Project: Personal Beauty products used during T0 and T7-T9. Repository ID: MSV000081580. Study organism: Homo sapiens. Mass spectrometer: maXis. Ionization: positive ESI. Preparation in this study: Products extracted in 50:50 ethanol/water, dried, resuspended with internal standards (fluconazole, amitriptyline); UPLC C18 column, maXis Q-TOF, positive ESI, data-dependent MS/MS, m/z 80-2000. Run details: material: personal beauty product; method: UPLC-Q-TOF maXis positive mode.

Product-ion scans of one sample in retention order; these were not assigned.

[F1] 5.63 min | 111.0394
(99.013, 999),(97.030, 562),(87.003, 533),(88.025, 511),(90.008, 488),(96.012, 363)

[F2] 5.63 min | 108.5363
(98.511, 999),(97.512, 277),(98.011, 216),(100.194, 194),(100.313, 194),(102.485, 128),(98.958, 48),(91.392, 40)

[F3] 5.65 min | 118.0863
(118.088, 999),(107.516, 270)

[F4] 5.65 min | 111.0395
(99.014, 999),(87.005, 538),(79.020, 530),(77.999, 500),(91.029, 423),(88.029, 138)

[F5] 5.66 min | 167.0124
(162.011, 999),(109.031, 536),(151.014, 490),(125.988, 291),(143.994, 154)

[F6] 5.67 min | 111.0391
(87.005, 999),(79.015, 599),(99.013, 542),(97.029, 435),(88.022, 335),(108.858, 164)

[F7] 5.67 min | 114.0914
(114.091, 999),(79.056, 148)

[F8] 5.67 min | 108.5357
(87.008, 999),(96.008, 922),(100.015, 192),(77.997, 166)

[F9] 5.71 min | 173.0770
(114.091, 999),(103.069, 623),(136.931, 435),(132.003, 350),(85.941, 273),(149.011, 273)

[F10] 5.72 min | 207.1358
(207.138, 999),(192.122, 407),(142.980, 378),(193.989, 349),(181.023, 325),(196.091, 256),(187.956, 244),(88.954, 238),(149.021, 221)

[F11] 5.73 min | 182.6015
(113.964, 999),(141.959, 939),(159.966, 850),(142.958, 671),(115.065, 581),(142.982, 477),(178.996, 455),(125.028, 447),(112.046, 320)

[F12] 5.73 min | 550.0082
(526.993, 999),(519.507, 305),(115.954, 291),(514.391, 282),(321.200, 264),(326.039, 259),(520.015, 259),(255.942, 245),(362.945, 245),(518.991, 236),(531.497, 236),(485.278, 227),(411.992, 222),(330.975, 208),(408.967, 208),(467.910, 208),(528.495, 208),(413.883, 204),(540.504, 199),(246.908, 194),(453.975, 194),(365.157, 190)

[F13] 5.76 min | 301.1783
(301.178, 999),(125.033, 351),(159.117, 351),(234.142, 307),(228.053, 291),(96.093, 269),(280.091, 258),(229.086, 241),(261.143, 236),(224.911, 198),(137.831, 33)

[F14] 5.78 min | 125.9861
(84.960, 999),(125.986, 337),(86.993, 248)

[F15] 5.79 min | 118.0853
(118.087, 999),(111.981, 184)

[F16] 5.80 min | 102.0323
(79.017, 999),(97.027, 477),(88.023, 451),(84.960, 393),(78.967, 303),(96.863, 180)

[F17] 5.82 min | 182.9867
(141.958, 999),(159.968, 893),(113.965, 548),(142.963, 530),(125.990, 504),(159.940, 495),(143.996, 486),(95.050, 451),(97.976, 371),(128.112, 371),(163.937, 318),(159.014, 300),(115.954, 265),(131.980, 133)

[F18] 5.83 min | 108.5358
(87.003, 999),(96.010, 457),(86.004, 327),(77.997, 310),(98.011, 260),(89.011, 40)

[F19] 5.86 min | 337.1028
(107.072, 999),(331.217, 973),(258.992, 884),(207.050, 820),(238.221, 807),(315.670, 807),(319.851, 807),(115.035, 781),(261.143, 692),(210.906, 666),(164.868, 615),(270.987, 602),(181.119, 589),(300.758, 564),(295.171, 551),(277.022, 538),(296.022, 525),(316.143, 512),(232.988, 500),(277.218, 487),(278.912, 487),(220.878, 474)

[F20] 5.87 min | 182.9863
(141.957, 999),(85.102, 623),(143.999, 591),(107.072, 527),(152.040, 503),(159.968, 488),(160.930, 456),(84.958, 431),(125.988, 400),(156.138, 392),(97.934, 384),(99.110, 384),(115.980, 384),(99.076, 376),(113.961, 360),(179.946, 344),(101.946, 256),(165.059, 192),(108.856, 176)

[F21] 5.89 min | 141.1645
(82.022, 999),(88.021, 711),(131.027, 621),(97.064, 594),(95.973, 540),(127.017, 495),(99.114, 387)

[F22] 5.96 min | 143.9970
(131.957, 999),(125.984, 964),(126.988, 946),(101.069, 929),(104.010, 876),(104.045, 491)

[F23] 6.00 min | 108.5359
(98.510, 999),(87.015, 188),(86.998, 162),(89.507, 154),(96.008, 105),(88.790, 78)

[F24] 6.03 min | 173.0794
(149.940, 999),(131.928, 748),(173.080, 407),(115.955, 348),(132.005, 340),(151.962, 326),(90.902, 274),(154.964, 274),(167.840, 44)

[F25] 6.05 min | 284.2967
(113.129, 999),(245.951, 666),(215.093, 567),(98.988, 549),(133.942, 531),(209.100, 522),(238.135, 486),(244.022, 459),(85.097, 432),(155.182, 432),(265.217, 405),(269.132, 405),(208.819, 369),(269.230, 54)

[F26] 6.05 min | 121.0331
(99.532, 999),(90.527, 732),(88.023, 294),(81.519, 272),(97.029, 267),(100.196, 57),(99.713, 48)

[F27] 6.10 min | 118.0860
(118.086, 999),(99.945, 143)

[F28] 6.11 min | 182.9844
(159.968, 999),(143.963, 464),(139.028, 457),(141.971, 457),(160.109, 450),(97.973, 359),(117.979, 324),(87.117, 260),(165.118, 232),(125.973, 225),(156.142, 218),(161.086, 176),(143.982, 148)

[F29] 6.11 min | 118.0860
(118.087, 999),(116.535, 215)

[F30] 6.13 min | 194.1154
(173.101, 999),(189.013, 872),(171.986, 858),(135.044, 619),(181.087, 549),(165.049, 535),(134.885, 450)
